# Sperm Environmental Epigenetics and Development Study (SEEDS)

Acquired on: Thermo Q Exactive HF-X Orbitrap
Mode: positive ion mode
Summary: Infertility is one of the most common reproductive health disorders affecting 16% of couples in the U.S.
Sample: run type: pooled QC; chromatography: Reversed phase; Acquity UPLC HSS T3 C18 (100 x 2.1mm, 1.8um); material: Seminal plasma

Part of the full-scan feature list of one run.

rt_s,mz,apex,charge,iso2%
956,90.977,9.0e5,-,-
958,652.516,3.7e6,-,-
958,309.276,9.0e5,-,-
959,256.263,1.6e7,-,-
959,510.356,2.6e6,-,-
961,129.030,1.9e7,1,-
961,167.983,1.8e7,-,-
961,161.057,7.0e6,-,-
961,173.079,3.8e6,1,-
962,157.084,9.2e6,-,-
962,459.308,9.7e5,-,-
964,337.271,8.3e6,-,-
964,95.086,3.4e6,-,-
964,297.279,2.4e6,-,-
964,109.101,2.2e6,-,-
964,311.256,2.1e6,-,-
964,81.070,1.3e6,-,-
965,355.282,1.7e6,-,-
965,335.256,1.7e6,-,-
967,443.335,1.9e6,-,-
968,482.324,6.1e6,-,-
968,341.305,3.5e6,-,-
970,650.440,3.5e6,-,-
971,813.685,2.7e7,1,16
971,525.379,2.6e7,1,5
971,393.240,2.1e7,1,-
971,81.070,1.3e7,-,-
971,433.209,9.9e6,-,-
971,407.275,8.9e6,-,-
971,137.133,7.5e6,-,-
971,155.010,4.1e6,-,-
971,434.305,4.0e6,1,-
971,83.086,3.9e6,-,-
971,435.204,3.4e6,-,-
971,98.984,3.2e6,-,-
971,415.222,3.1e6,-,-
971,184.073,3.0e6,-,-
971,473.324,2.7e6,-,-
971,433.331,2.7e6,-,-
971,787.670,2.4e6,1,-
971,415.320,2.4e6,-,-
971,91.054,2.2e6,-,-
971,434.206,2.1e6,-,-
971,94.041,1.8e6,-,-
971,93.070,1.7e6,-,-
971,432.212,1.6e6,-,-
971,156.100,1.3e6,-,-
971,256.263,9.5e5,-,-
971,85.065,9.5e5,-,-
971,435.807,9.4e5,-,-
971,107.086,8.5e5,-,-
972,88.315,1.6e7,-,-
975,149.012,9.1e6,-,-
975,133.035,3.2e6,-,-
976,73.065,1.6e7,-,-
976,341.305,1.4e7,-,-
976,835.667,1.4e6,1,-
979,129.030,2.3e7,-,-
981,329.176,9.2e5,-,-
983,151.005,1.7e7,1,-
983,339.289,1.1e7,1,-
983,357.300,1.1e7,-,-
983,265.252,8.7e6,-,-
983,163.988,6.6e6,-,-
983,413.219,3.3e6,-,-
983,411.219,2.5e6,-,-
983,247.242,2.3e6,-,-
983,325.271,2.2e6,-,-
983,374.326,1.5e6,-,-
986,132.958,9.8e6,-,-
987,118.979,1.2e7,-,-
987,503.298,1.1e6,-,-
989,151.005,1.6e7,1,-
989,167.988,2.4e6,-,-
990,101.096,2.6e7,-,-
990,157.084,1.2e7,-,-
990,337.271,4.0e6,-,-
990,577.519,3.6e6,1,-
990,156.956,3.6e6,-,-
990,305.246,1.0e6,-,-
990,667.528,9.7e5,1,-
992,617.512,2.6e7,1,9
993,156.100,1.9e6,-,-
995,228.196,1.1e7,-,-
995,267.268,8.5e6,-,-
995,435.306,3.3e6,-,-
995,350.987,8.8e5,-,-
996,379.282,2.9e6,-,-
996,443.313,2.3e6,-,-
998,122.985,2.5e6,-,-
998,425.303,2.0e6,-,-
1001,376.342,2.7e7,1,-
1001,299.294,2.0e7,-,-
1001,369.300,1.5e7,-,-
1001,95.086,1.4e7,-,-
1001,109.101,8.4e6,-,-
1001,249.257,7.9e6,-,-
1001,95.573,7.6e6,-,-
1001,397.271,6.0e6,-,-
1001,365.324,6.0e6,-,-
1001,435.306,4.4e6,-,-
1001,123.117,4.3e6,-,-
1001,81.070,4.2e6,-,-
1001,137.133,2.1e6,-,-
1001,83.086,9.9e5,-,-
1002,387.275,1.4e7,-,-
1002,461.241,1.1e7,-,-
1002,388.273,3.8e6,-,-
1002,460.244,2.3e6,-,-
1002,413.234,2.2e6,-,-
1002,439.256,1.8e6,-,-
1002,416.232,1.3e6,-,-
1004,139.073,2.3e7,-,-
1004,691.528,5.5e6,1,13
1005,99.081,3.5e6,-,-
1008,192.008,1.6e7,-,-
1008,166.981,8.3e5,-,-
1010,151.005,1.7e7,-,-
1010,157.084,1.4e7,-,-
1010,167.988,3.6e6,-,-
1011,199.011,2.5e7,-,-
1011,122.975,2.3e7,-,-
1011,121.987,1.7e7,-,-
1011,457.329,1.2e7,-,-
1011,153.006,1.1e7,-,-
1011,181.050,6.8e6,-,-
1011,813.685,5.4e6,1,14
1011,122.985,4.0e6,-,-
1013,835.667,1.6e6,1,-
1013,435.805,1.2e6,2,-
1013,434.306,9.0e5,-,-
1015,393.297,2.1e7,1,-
1018,132.958,1.2e7,-,-
1018,167.978,8.3e5,-,-
1019,192.008,2.2e7,-,-
1019,139.073,2.1e7,-,-
1019,167.988,4.9e6,-,-
1021,339.289,2.0e6,-,-
1021,156.100,1.9e6,-,-
1021,850.669,1.5e6,1,-
1021,427.282,1.2e6,-,-
1022,645.546,1.9e6,-,-
1022,662.573,1.8e6,1,-
1022,627.535,1.4e6,-,-
1022,74.168,1.2e6,-,-
1024,157.084,1.7e7,-,-
1024,153.006,1.5e7,-,-
1024,123.993,7.9e6,-,-
1024,122.985,5.8e6,-,-
1024,167.988,4.8e6,-,-
1024,335.125,3.2e6,-,-
1024,168.986,3.1e6,-,-
1024,365.302,1.4e6,-,-
1024,827.700,1.2e6,1,-
1026,701.413,8.0e5,-,-
1027,74.096,1.5e7,-,-
1029,83.060,2.5e7,-,-
1029,104.107,2.1e7,-,-
1029,108.081,1.5e7,-,-
1029,173.029,1.5e7,-,-
1032,801.685,9.0e6,1,12
1032,341.305,4.6e6,1,-
1032,603.535,4.4e6,1,-
1032,337.273,2.5e6,-,-
1032,638.572,2.2e6,1,-
1032,71.501,1.6e6,-,-
1032,823.667,1.4e6,1,-
1032,166.981,1.3e6,-,-
1032,184.073,8.3e5,-,-
1033,419.315,1.1e7,1,-
1033,181.049,3.2e6,-,-
1033,815.701,1.4e6,-,-
1033,521.241,8.5e5,-,-
1035,134.959,1.7e7,-,-
1035,149.023,5.7e6,-,-
1035,167.988,5.5e6,-,-
1035,163.039,3.7e6,-,-
1035,859.607,1.7e6,1,-
1035,501.355,1.7e6,-,-
1035,166.981,1.6e6,-,-
1038,181.050,3.4e6,-,-
1038,145.134,2.3e6,-,-
1038,219.174,1.3e6,-,-
1040,104.107,2.2e7,-,-
1040,157.084,1.8e7,-,-
1040,108.081,1.7e7,-,-
1040,123.993,9.9e6,-,-
1040,455.313,6.4e6,1,-
1040,485.360,4.5e6,1,-
1040,693.543,2.6e6,-,-
1041,153.006,2.0e7,-,-
1041,138.053,8.1e5,-,-
1044,569.454,2.5e6,-,-
1044,473.360,1.4e6,-,-
1044,167.979,8.9e5,-,-
1046,121.987,2.6e7,-,-
1051,157.084,1.8e7,-,-
1051,150.970,1.0e6,-,-
1052,644.596,1.9e6,-,-
1056,80.948,2.7e6,-,-
